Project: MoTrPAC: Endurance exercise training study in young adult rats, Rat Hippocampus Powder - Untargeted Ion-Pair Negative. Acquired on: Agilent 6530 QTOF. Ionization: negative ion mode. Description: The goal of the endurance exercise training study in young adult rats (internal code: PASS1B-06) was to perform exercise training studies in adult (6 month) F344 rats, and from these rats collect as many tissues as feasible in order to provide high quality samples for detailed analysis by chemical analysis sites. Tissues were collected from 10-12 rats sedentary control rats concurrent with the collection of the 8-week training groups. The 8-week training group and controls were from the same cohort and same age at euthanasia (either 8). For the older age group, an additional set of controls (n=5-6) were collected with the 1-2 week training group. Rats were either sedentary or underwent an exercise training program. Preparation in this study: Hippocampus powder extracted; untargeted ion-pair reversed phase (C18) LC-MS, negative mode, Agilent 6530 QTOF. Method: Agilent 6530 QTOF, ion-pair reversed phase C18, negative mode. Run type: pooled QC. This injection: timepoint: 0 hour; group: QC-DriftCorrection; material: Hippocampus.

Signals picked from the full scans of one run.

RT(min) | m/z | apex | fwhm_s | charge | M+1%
8.52 | 717.106 | 6.5e3 | 12 | - | -
8.53 | 693.120 | 1.9e6 | 9 | 1 | 25
8.53 | 1040.184 | 8.0e5 | 8 | 1 | 41
8.53 | 565.167 | 3.0e4 | 7 | 1 | 27
8.53 | 445.981 | 2.0e4 | 8 | 1 | 26
8.53 | 59.959 | 6.8e3 | 6 | - | -
8.55 | 346.056 | 2.0e5 | 9 | 1 | 13
8.55 | 428.059 | 2.1e4 | 14 | 1 | 17
8.55 | 708.138 | 1.1e4 | 9 | - | -
8.55 | 444.029 | 5.7e3 | 12 | - | -
8.55 | 587.149 | 5.0e3 | 8 | 1 | 27
8.57 | 1062.164 | 1.5e5 | 10 | 1 | 40
8.57 | 715.101 | 8.7e4 | 13 | 1 | 30
8.57 | 791.088 | 5.5e3 | 13 | 1 | 33
8.58 | 1073.156 | 6.7e3 | 10 | 2 | 93
8.60 | 1084.145 | 4.0e4 | 13 | 1 | 39
8.60 | 1078.136 | 1.2e4 | 13 | - | -
8.60 | 510.062 | 6.5e3 | 14 | 1 | 22
8.62 | 800.078 | 9.6e3 | 9 | 1 | 35
8.62 | 737.083 | 7.4e3 | 14 | 1 | 30
8.62 | 1100.117 | 6.5e3 | 8 | - | -
8.62 | 546.064 | 5.8e3 | 6 | - | -
8.63 | 1169.123 | 6.2e3 | 8 | 1 | 46
8.67 | 982.991 | 1.4e4 | 48 | - | -
8.68 | 146.966 | 9.4e3 | 23 | - | -
8.98 | 980.188 | 7.3e3 | 5 | 1 | 50
8.98 | 940.198 | 6.8e3 | 6 | 1 | 43
8.98 | 506.157 | 6.3e3 | 5 | 1 | 24
9.00 | 633.127 | 7.1e4 | 11 | 1 | 26
9.00 | 655.109 | 1.4e4 | 13 | 1 | 30
9.00 | 958.207 | 1.3e4 | 12 | 1 | 49
9.00 | 649.097 | 7.0e3 | 12 | 1 | 29
9.05 | 611.146 | 9.7e5 | 9 | 1 | 28
9.07 | 711.070 | 6.2e3 | 10 | 1 | 45
9.12 | 554.123 | 5.5e3 | 6 | 1 | 22
9.17 | 146.966 | 6.2e3 | 12 | - | -
9.20 | 822.181 | 1.3e4 | 6 | 1 | 31
9.20 | 844.161 | 6.7e3 | 8 | 1 | 42
9.22 | 536.069 | 6.2e3 | 7 | 1 | 19
9.22 | 1055.197 | 4.9e3 | 7 | 1 | 41
9.23 | 632.101 | 7.9e3 | 5 | - | -
9.23 | 865.119 | 6.2e3 | 5 | - | -
9.23 | 654.082 | 5.8e3 | 5 | - | -
9.23 | 843.136 | 5.6e3 | 5 | - | -
9.27 | 1057.193 | 5.8e3 | 5 | 1 | 46
9.28 | 846.157 | 8.7e3 | 5 | 1 | 49
9.30 | 613.140 | 9.9e4 | 5 | 1 | 24
9.30 | 837.086 | 7.8e3 | 4 | 1 | 25
9.30 | 815.105 | 7.4e3 | 5 | 1 | 21
9.30 | 698.117 | 7.0e3 | 5 | 1 | 29
9.30 | 635.123 | 5.1e3 | 5 | - | -
9.32 | 604.070 | 7.5e4 | 6 | 1 | 21
9.32 | 626.051 | 8.1e3 | 4 | 1 | 20
9.32 | 798.064 | 7.2e3 | 4 | 1 | 21
9.33 | 587.030 | 1.8e4 | 9 | 1 | 21
9.33 | 1192.104 | 1.1e4 | 5 | 1 | 36
9.33 | 599.194 | 5.4e3 | 6 | 1 | 42
9.33 | 1179.193 | 5.0e3 | 5 | 1 | 59
9.35 | 565.048 | 2.1e5 | 8 | 1 | 16
9.35 | 1170.123 | 1.8e4 | 6 | 1 | 38
9.35 | 1153.083 | 1.0e4 | 7 | 1 | 37
9.35 | 1175.066 | 4.9e3 | 7 | 1 | 43
9.37 | 1172.128 | 5.2e4 | 5 | 1 | 37
9.37 | 1131.101 | 2.7e4 | 5 | 1 | 36
9.37 | 1194.110 | 1.7e4 | 6 | 1 | 41
9.38 | 705.999 | 5.0e3 | 6 | 1 | 47
9.40 | 606.075 | 4.5e5 | 7 | 1 | 19
9.40 | 762.077 | 1.5e4 | 7 | 1 | 26
9.40 | 784.059 | 7.8e3 | 8 | 1 | 24
9.42 | 803.103 | 3.1e4 | 7 | 1 | 26
9.42 | 628.056 | 2.1e4 | 9 | 1 | 22
9.43 | 825.085 | 1.5e4 | 10 | 1 | 33
9.48 | 302.099 | 4.9e3 | 6 | 1 | 14
9.52 | 562.084 | 9.1e3 | 11 | 1 | 23
9.52 | 584.069 | 6.4e3 | 8 | 1 | 28
9.53 | 371.071 | 6.3e4 | 9 | 1 | 15
9.53 | 568.101 | 4.2e4 | 7 | 1 | 22
9.53 | 588.075 | 2.5e4 | 8 | 1 | 19
9.53 | 787.112 | 1.6e4 | 6 | 1 | 41
9.53 | 590.083 | 1.5e4 | 6 | 1 | 25
9.53 | 765.130 | 1.4e4 | 6 | 1 | 29
9.53 | 785.105 | 1.1e4 | 6 | 1 | 27
9.53 | 393.053 | 9.3e3 | 7 | 1 | 13
9.53 | 1006.124 | 9.0e3 | 5 | 1 | 31
9.53 | 809.094 | 8.2e3 | 5 | 1 | 21
9.53 | 781.098 | 7.9e3 | 5 | - | -
9.53 | 807.088 | 5.1e3 | 6 | 1 | 29
9.55 | 174.041 | 2.7e4 | 11 | 1 | 10
9.63 | 1139.117 | 1.3e4 | 5 | 1 | 39
9.63 | 1117.135 | 1.2e4 | 6 | 1 | 46
9.63 | 1161.100 | 6.9e3 | 5 | 1 | 41
9.63 | 733.386 | 5.4e3 | 6 | 1 | 37
9.65 | 558.064 | 1.3e5 | 7 | 1 | 21
9.65 | 580.046 | 1.1e4 | 7 | 1 | 18
9.65 | 643.041 | 7.4e3 | 7 | 1 | 18
9.65 | 788.068 | 5.4e3 | 7 | 1 | 48
9.67 | 665.067 | 1.3e4 | 7 | 1 | 23
9.67 | 525.019 | 5.5e3 | 7 | 1 | 15
9.68 | 1001.087 | 1.4e4 | 6 | 1 | 37
9.68 | 1023.069 | 1.0e4 | 6 | 1 | 32
9.70 | 885.040 | 5.9e3 | 5 | 1 | 25
9.72 | 442.017 | 1.4e4 | 7 | 1 | 16
9.72 | 694.128 | 7.4e3 | 9 | 1 | 30
9.72 | 846.020 | 4.9e3 | 6 | 1 | 27
9.75 | 61.989 | 5.4e3 | 10 | - | -
9.75 | 402.995 | 5.0e3 | 8 | - | -
9.80 | 742.069 | 4.2e4 | 7 | 1 | 28
9.80 | 840.036 | 2.5e4 | 6 | 1 | 26
9.80 | 959.986 | 6.0e3 | 4 | 1 | 26
9.80 | 620.021 | 5.7e3 | 6 | 1 | 18
9.80 | 938.002 | 5.4e3 | 4 | - | -
9.83 | 762.084 | 1.9e4 | 4 | 1 | 22
9.83 | 784.067 | 1.8e4 | 4 | 1 | 21
9.83 | 882.034 | 6.3e3 | 5 | - | -
9.85 | 664.118 | 3.0e5 | 6 | 1 | 26
9.85 | 686.099 | 1.2e4 | 5 | 1 | 33
9.85 | 1124.062 | 9.5e3 | 4 | 1 | 31
9.85 | 1082.063 | 8.2e3 | 5 | 1 | 26
9.85 | 194.928 | 7.4e3 | 9 | - | -
9.85 | 96.961 | 6.3e3 | 10 | - | -
9.86 | 1004.113 | 3.5e4 | 5 | 1 | 39
9.86 | 1026.094 | 1.2e4 | 5 | 1 | 30
9.88 | 1091.146 | 2.3e4 | 6 | 1 | 42
9.88 | 1113.127 | 5.1e3 | 8 | 1 | 33
9.90 | 678.985 | 5.3e4 | 6 | 1 | 15
9.90 | 338.989 | 4.7e4 | 7 | 1 | 8
9.90 | 1040.962 | 1.7e4 | 6 | 1 | 27
9.90 | 700.966 | 1.5e4 | 7 | 1 | 17
9.90 | 1018.979 | 5.4e3 | 6 | 1 | 30
9.90 | 523.990 | 5.2e3 | 7 | 1 | 17
9.91 | 766.018 | 1.9e5 | 6 | 1 | 21
9.91 | 1127.995 | 2.9e4 | 6 | 1 | 28
9.91 | 1193.046 | 2.8e4 | 6 | 1 | 37
9.91 | 572.080 | 2.6e4 | 7 | 1 | 21
9.91 | 1106.013 | 2.4e4 | 6 | 1 | 28
9.91 | 1149.978 | 7.6e3 | 7 | 1 | 29
9.91 | 772.038 | 6.3e3 | 6 | 1 | 9
9.93 | 426.022 | 1.1e5 | 8 | 1 | 14
9.93 | 853.051 | 9.3e4 | 7 | 1 | 27
9.93 | 788.000 | 2.4e4 | 8 | 1 | 26
9.95 | 796.029 | 1.0e4 | 6 | 1 | 23
9.95 | 511.000 | 6.5e3 | 13 | - | -
9.95 | 448.004 | 6.2e3 | 9 | 1 | 15
9.95 | 809.982 | 5.3e3 | 10 | 1 | 25
9.96 | 875.033 | 1.7e4 | 8 | 1 | 28
9.96 | 660.974 | 6.8e3 | 6 | - | -
9.96 | 780.033 | 6.5e3 | 6 | - | -
9.98 | 748.008 | 1.2e4 | 6 | 1 | 18
10.00 | 640.030 | 6.1e3 | 6 | - | -
10.03 | 191.020 | 7.8e3 | 6 | 1 | 8
10.13 | 1062.555 | 5.6e3 | 13 | 1 | 68
10.20 | 678.985 | 6.8e3 | 6 | 1 | 14
10.21 | 740.187 | 5.3e3 | 8 | 1 | 30
10.28 | 1106.581 | 8.1e3 | 11 | 1 | 54
10.28 | 422.088 | 5.8e3 | 7 | 1 | 27
10.30 | 146.966 | 7.5e3 | 16 | - | -
10.33 | 1150.608 | 1.0e4 | 7 | 1 | 53
10.35 | 1194.634 | 5.1e3 | 14 | 1 | 69
10.38 | 1021.175 | 6.2e3 | 7 | 1 | 51
10.40 | 325.066 | 1.5e4 | 5 | 1 | 14
10.40 | 673.121 | 1.5e4 | 7 | 1 | 26
10.40 | 615.141 | 6.9e3 | 6 | 1 | 32
10.41 | 629.157 | 2.5e5 | 6 | 1 | 27
10.41 | 607.175 | 2.2e5 | 6 | 1 | 25
10.41 | 303.084 | 2.1e5 | 6 | 1 | 13
10.41 | 955.229 | 7.8e4 | 6 | 1 | 37
10.41 | 651.139 | 5.5e4 | 6 | 1 | 26
10.41 | 977.211 | 4.9e4 | 6 | 1 | 40
10.41 | 285.073 | 3.6e4 | 6 | 1 | 15
10.41 | 999.193 | 1.7e4 | 6 | 1 | 36
10.41 | 971.197 | 8.0e3 | 6 | 1 | 46
10.41 | 645.125 | 7.1e3 | 5 | 1 | 48
10.41 | 993.179 | 6.0e3 | 6 | 1 | 34
10.48 | 788.139 | 1.5e4 | 5 | 1 | 36
10.48 | 766.156 | 7.0e3 | 5 | 1 | 33
10.50 | 687.107 | 8.6e3 | 9 | 1 | 26
10.50 | 810.121 | 6.6e3 | 5 | 1 | 28
10.51 | 462.067 | 2.3e4 | 7 | 1 | 18
10.51 | 925.140 | 6.5e3 | 7 | 1 | 37
10.53 | 484.049 | 1.6e4 | 7 | 1 | 19
10.53 | 947.122 | 8.0e3 | 6 | 1 | 37
10.53 | 969.103 | 5.8e3 | 6 | 1 | 41
10.55 | 691.276 | 7.4e4 | 5 | 1 | 42
10.55 | 408.130 | 1.9e4 | 7 | 1 | 21
10.55 | 345.134 | 9.6e3 | 7 | 1 | 32
10.55 | 713.258 | 9.5e3 | 6 | 1 | 44
10.55 | 445.060 | 6.0e3 | 7 | 1 | 33
10.55 | 852.172 | 5.8e3 | 6 | 1 | 50
10.55 | 795.261 | 4.9e3 | 6 | 1 | 48
10.56 | 430.112 | 6.3e3 | 7 | 1 | 22
10.56 | 427.138 | 6.0e3 | 7 | 1 | 24
10.63 | 601.008 | 5.9e3 | 7 | 1 | 22
10.65 | 579.027 | 2.1e4 | 7 | 1 | 21
10.65 | 146.966 | 1.1e4 | 14 | - | -
10.66 | 686.142 | 1.2e4 | 6 | 1 | 30
10.71 | 784.150 | 2.8e4 | 7 | 1 | 36
10.71 | 806.133 | 9.9e3 | 6 | 1 | 36
10.73 | 991.210 | 1.1e4 | 7 | 1 | 37
10.81 | 663.113 | 1.8e4 | 5 | 1 | 24
10.81 | 320.062 | 1.1e4 | 7 | 1 | 11
10.81 | 685.095 | 6.1e3 | 6 | 1 | 32
10.83 | 871.021 | 5.5e3 | 7 | 1 | 31
10.85 | 849.039 | 1.1e4 | 7 | 1 | 30
10.86 | 505.989 | 2.3e4 | 8 | 1 | 13
10.88 | 527.970 | 6.9e3 | 8 | 1 | 15
11.21 | 130.944 | 7.2e3 | 38 | - | -
11.25 | 124.984 | 1.2e4 | 23 | - | -
11.25 | 1124.086 | 7.3e3 | 9 | 1 | 50
11.26 | 1159.102 | 5.7e3 | 8 | 1 | 47
11.28 | 1071.175 | 7.5e4 | 7 | 1 | 43
11.28 | 1115.139 | 1.6e4 | 8 | 1 | 38
11.28 | 1137.121 | 9.2e3 | 8 | 1 | 32
11.30 | 1093.157 | 3.2e4 | 7 | 1 | 40
11.33 | 980.016 | 1.4e5 | 7 | 1 | 23
11.33 | 982.990 | 7.6e4 | 7 | 1 | 20
11.33 | 326.193 | 1.5e4 | 64 | - | -
11.33 | 955.972 | 7.8e3 | 3 | - | -
11.36 | 766.107 | 1.7e5 | 6 | 1 | 27
11.36 | 788.089 | 4.9e4 | 7 | 1 | 25
11.36 | 810.070 | 1.7e4 | 7 | 1 | 26
11.36 | 895.047 | 1.4e4 | 7 | 1 | 35
11.36 | 873.066 | 1.3e4 | 7 | 1 | 29
11.38 | 1065.002 | 6.4e3 | 6 | 1 | 33
11.38 | 1149.978 | 5.2e3 | 6 | 1 | 29
11.48 | 808.118 | 7.2e3 | 6 | 1 | 44
11.66 | 212.979 | 7.1e3 | 6 | - | -
11.89 | 399.323 | 8.1e3 | 9 | 1 | 20
11.91 | 402.298 | 9.0e3 | 8 | 1 | 21
13.47 | 473.218 | 2.2e4 | 7 | 1 | 32
13.47 | 558.329 | 6.2e3 | 8 | 1 | 34
13.47 | 59.015 | 6.1e3 | 11 | - | -
13.66 | 448.174 | 5.3e3 | 6 | - | -
13.76 | 537.343 | 6.0e3 | 6 | 1 | 43
13.77 | 542.334 | 3.2e5 | 7 | 1 | 33
13.77 | 539.359 | 2.7e5 | 7 | 1 | 34
13.77 | 61.989 | 1.2e5 | 9 | - | -
13.77 | 1019.703 | 1.7e4 | 5 | 1 | 64
13.77 | 146.966 | 1.0e4 | 48 | - | -
13.77 | 515.314 | 5.7e3 | 7 | 1 | 27
13.77 | 621.362 | 5.5e3 | 6 | 1 | 43
13.77 | 141.017 | 5.3e3 | 6 | - | -
14.17 | 365.229 | 6.0e3 | 6 | 1 | 20
14.24 | 982.965 | 1.5e4 | 6 | - | -
14.26 | 146.962 | 8.3e3 | 17 | - | -
14.27 | 979.990 | 1.5e4 | 6 | - | -
14.39 | 267.139 | 1.2e4 | 7 | - | -
14.44 | 124.981 | 8.9e3 | 18 | - | -
14.44 | 298.149 | 8.7e3 | 8 | - | -
14.46 | 562.343 | 5.3e3 | 7 | 1 | 37
14.47 | 801.965 | 5.8e3 | 6 | - | -
14.47 | 389.299 | 5.1e3 | 8 | - | -
14.55 | 572.312 | 5.5e3 | 12 | - | -
14.55 | 886.040 | 5.2e3 | 5 | - | -
14.55 | 1156.668 | 5.0e3 | 6 | 1 | 70
14.59 | 124.984 | 8.8e3 | 18 | - | -
14.60 | 481.299 | 7.8e3 | 7 | 1 | 36
14.62 | 736.057 | 5.1e3 | 11 | 1 | 28
14.65 | 311.169 | 1.2e5 | 10 | 1 | 20
14.65 | 396.146 | 2.0e4 | 10 | 1 | 20
14.65 | 361.187 | 8.9e3 | 7 | 1 | 26
14.65 | 566.101 | 7.9e3 | 10 | 1 | 27
14.65 | 651.079 | 6.8e3 | 10 | 1 | 27
14.65 | 821.034 | 5.1e3 | 11 | 1 | 22
14.67 | 575.373 | 4.0e4 | 10 | 1 | 35
14.67 | 421.226 | 2.1e4 | 6 | 1 | 23
14.67 | 481.124 | 1.1e4 | 10 | 1 | 19
14.67 | 301.166 | 9.0e3 | 6 | 1 | 28
14.67 | 393.172 | 7.1e3 | 8 | - | -
14.67 | 645.326 | 5.5e3 | 7 | 1 | 57
14.69 | 146.966 | 7.6e3 | 18 | - | -
14.72 | 643.288 | 1.6e4 | 6 | 1 | 38
14.72 | 953.446 | 5.6e3 | 9 | 1 | 54
14.72 | 481.258 | 4.9e3 | 6 | - | -
14.74 | 619.288 | 2.8e5 | 6 | 1 | 34
14.74 | 704.265 | 3.9e4 | 8 | 1 | 34
14.74 | 789.243 | 1.7e4 | 6 | 1 | 36
14.74 | 874.221 | 9.5e3 | 8 | 1 | 38
14.74 | 959.196 | 6.1e3 | 8 | 1 | 42
14.75 | 701.291 | 2.0e4 | 7 | 1 | 36
14.75 | 1188.561 | 5.5e3 | 6 | 1 | 54
14.77 | 568.267 | 8.9e4 | 6 | 1 | 31
14.77 | 653.245 | 2.0e4 | 6 | 1 | 34
14.77 | 675.226 | 7.7e3 | 6 | 1 | 44
14.77 | 590.249 | 5.9e3 | 6 | 1 | 30
14.77 | 389.308 | 5.1e3 | 18 | 1 | 34
14.79 | 555.272 | 2.8e4 | 5 | 1 | 30
14.79 | 915.549 | 6.1e3 | 4 | - | -
14.79 | 918.525 | 5.9e3 | 5 | 1 | 57
14.79 | 1006.576 | 5.1e3 | 5 | 1 | 52
14.84 | 325.161 | 1.1e5 | 9 | 1 | 28
14.84 | 61.985 | 6.6e4 | 10 | - | -
14.84 | 589.346 | 3.1e4 | 9 | 1 | 34
14.84 | 410.132 | 1.7e4 | 9 | 1 | 25
14.84 | 831.471 | 5.3e3 | 7 | 1 | 48
14.85 | 293.158 | 1.1e4 | 6 | - | -
14.85 | 787.448 | 6.4e3 | 6 | 1 | 34
14.85 | 868.456 | 5.6e3 | 8 | 1 | 61
14.85 | 507.237 | 5.6e3 | 7 | 1 | 26
14.85 | 557.344 | 5.5e3 | 6 | 1 | 28
14.85 | 580.074 | 5.1e3 | 10 | 1 | 24
14.85 | 743.425 | 5.0e3 | 7 | - | -
14.85 | 407.157 | 4.8e3 | 9 | 1 | 25
14.87 | 552.289 | 5.5e3 | 9 | 1 | 27
14.90 | 124.975 | 1.1e4 | 10 | - | -
14.90 | 578.296 | 6.9e3 | 6 | 1 | 42
14.90 | 495.103 | 6.7e3 | 10 | - | -
14.90 | 581.279 | 5.2e3 | 6 | - | -
14.92 | 972.298 | 1.3e4 | 6 | 1 | 41
14.92 | 606.237 | 1.0e4 | 9 | 1 | 38
14.92 | 850.406 | 7.5e3 | 10 | 1 | 45
14.92 | 552.232 | 6.3e3 | 6 | 1 | 31
14.94 | 524.240 | 9.6e4 | 10 | 1 | 31
14.94 | 629.274 | 2.8e4 | 4 | 1 | 31
14.94 | 609.211 | 2.0e4 | 10 | 1 | 34
14.94 | 694.182 | 8.0e3 | 10 | 1 | 32
14.94 | 779.153 | 7.0e3 | 6 | 1 | 29
14.95 | 626.299 | 2.2e4 | 4 | 1 | 40
14.95 | 483.237 | 9.6e3 | 4 | 1 | 25
15.00 | 603.350 | 2.0e4 | 6 | 1 | 25
15.00 | 522.284 | 9.4e3 | 5 | 1 | 30
15.00 | 655.421 | 6.9e3 | 5 | 1 | 45
15.00 | 860.253 | 5.8e3 | 6 | - | -
15.00 | 311.169 | 5.3e3 | 6 | - | -
15.02 | 718.417 | 1.8e4 | 5 | 1 | 51
15.04 | 509.289 | 4.1e4 | 5 | 1 | 27
15.04 | 578.346 | 1.5e4 | 6 | 1 | 36
15.04 | 603.403 | 8.2e3 | 5 | - | -
15.05 | 339.200 | 3.7e4 | 5 | - | -
15.05 | 581.321 | 1.9e4 | 6 | 1 | 33
15.05 | 980.016 | 1.4e4 | 6 | - | -
15.05 | 594.268 | 6.6e3 | 6 | 1 | 31
15.05 | 424.178 | 6.4e3 | 5 | - | -
15.07 | 597.305 | 2.1e4 | 4 | - | -
15.07 | 483.274 | 1.4e4 | 4 | - | -
15.14 | 554.304 | 6.6e4 | 9 | 1 | 29
15.14 | 146.955 | 2.0e4 | 5 | - | -
15.14 | 812.190 | 1.0e4 | 5 | 1 | 41
15.14 | 124.975 | 9.5e3 | 5 | - | -
15.14 | 897.162 | 7.7e3 | 5 | 1 | 31
15.14 | 639.275 | 7.5e3 | 5 | 1 | 34
15.14 | 636.301 | 6.5e3 | 5 | 1 | 32
15.15 | 557.278 | 8.8e4 | 5 | 1 | 30
15.15 | 982.915 | 1.8e4 | 5 | - | -
15.15 | 522.244 | 1.5e4 | 5 | 1 | 27
15.15 | 642.249 | 1.5e4 | 5 | 1 | 26
15.15 | 326.168 | 1.3e4 | 5 | 1 | 19
15.15 | 727.220 | 1.1e4 | 5 | 1 | 33
15.15 | 982.133 | 5.9e3 | 5 | 1 | 33
15.15 | 59.010 | 4.9e3 | 5 | - | -
15.17 | 509.250 | 4.4e4 | 4 | 1 | 26
15.17 | 594.222 | 8.2e3 | 4 | 1 | 30
15.17 | 572.258 | 6.0e3 | 5 | 1 | 31
15.17 | 311.145 | 5.8e3 | 5 | 1 | 20
15.22 | 546.303 | 5.2e3 | 7 | 1 | 38
15.22 | 924.372 | 5.1e3 | 5 | - | -
15.24 | 478.294 | 2.2e4 | 6 | 1 | 26
15.24 | 524.319 | 1.3e4 | 5 | 1 | 26
15.24 | 668.315 | 1.3e4 | 5 | 1 | 31
15.24 | 255.233 | 1.0e4 | 6 | 1 | 19
15.24 | 838.269 | 9.0e3 | 5 | 1 | 29
15.24 | 753.292 | 7.9e3 | 6 | 1 | 41
15.24 | 563.272 | 5.5e3 | 5 | - | -
15.25 | 583.337 | 8.2e4 | 6 | 1 | 31
15.25 | 580.362 | 6.8e4 | 7 | 1 | 28
15.25 | 544.327 | 1.2e4 | 6 | 1 | 34
15.25 | 665.341 | 5.9e3 | 6 | 1 | 39
15.25 | 325.185 | 5.1e3 | 24 | - | -
15.27 | 528.310 | 1.3e4 | 7 | 1 | 32
15.29 | 452.278 | 3.0e4 | 7 | 1 | 24
15.29 | 537.256 | 6.0e3 | 7 | 1 | 28
15.29 | 277.218 | 5.5e3 | 6 | 1 | 25
15.30 | 437.291 | 1.6e4 | 6 | 1 | 32
15.30 | 947.610 | 9.7e3 | 6 | 1 | 41
15.30 | 227.202 | 9.6e3 | 5 | - | -
15.30 | 772.549 | 7.4e3 | 6 | 1 | 53
15.30 | 480.309 | 7.2e3 | 10 | - | -
15.30 | 59.015 | 6.4e3 | 20 | - | -
15.30 | 724.301 | 5.3e3 | 9 | 1 | 32
15.30 | 970.135 | 4.9e3 | 5 | 1 | 33
15.32 | 554.347 | 3.1e5 | 7 | 1 | 30
15.32 | 557.321 | 3.0e5 | 9 | 1 | 27
15.32 | 1052.653 | 5.2e4 | 6 | 1 | 54
15.32 | 146.966 | 3.2e4 | 24 | - | -
15.32 | 642.298 | 3.1e4 | 10 | 1 | 28
15.32 | 636.350 | 2.7e4 | 7 | 1 | 34
15.32 | 639.324 | 2.4e4 | 7 | 1 | 34
15.32 | 1137.630 | 1.9e4 | 7 | 1 | 62
15.32 | 1049.678 | 1.8e4 | 6 | 1 | 52
15.32 | 722.534 | 1.1e4 | 6 | 1 | 42
15.32 | 718.353 | 5.1e3 | 9 | 1 | 26
15.32 | 1134.656 | 5.0e3 | 7 | 1 | 51
15.34 | 727.276 | 1.2e4 | 10 | 1 | 34
15.34 | 721.327 | 5.6e3 | 9 | 1 | 45
15.35 | 812.253 | 1.6e4 | 11 | 1 | 33
15.35 | 897.231 | 1.1e4 | 10 | 1 | 31
15.35 | 982.208 | 6.9e3 | 12 | 1 | 36
15.35 | 281.249 | 6.7e3 | 7 | 1 | 22
15.35 | 550.335 | 6.7e3 | 8 | 1 | 37
15.35 | 1067.185 | 5.3e3 | 12 | 1 | 38
15.37 | 1030.351 | 4.9e3 | 7 | 1 | 57
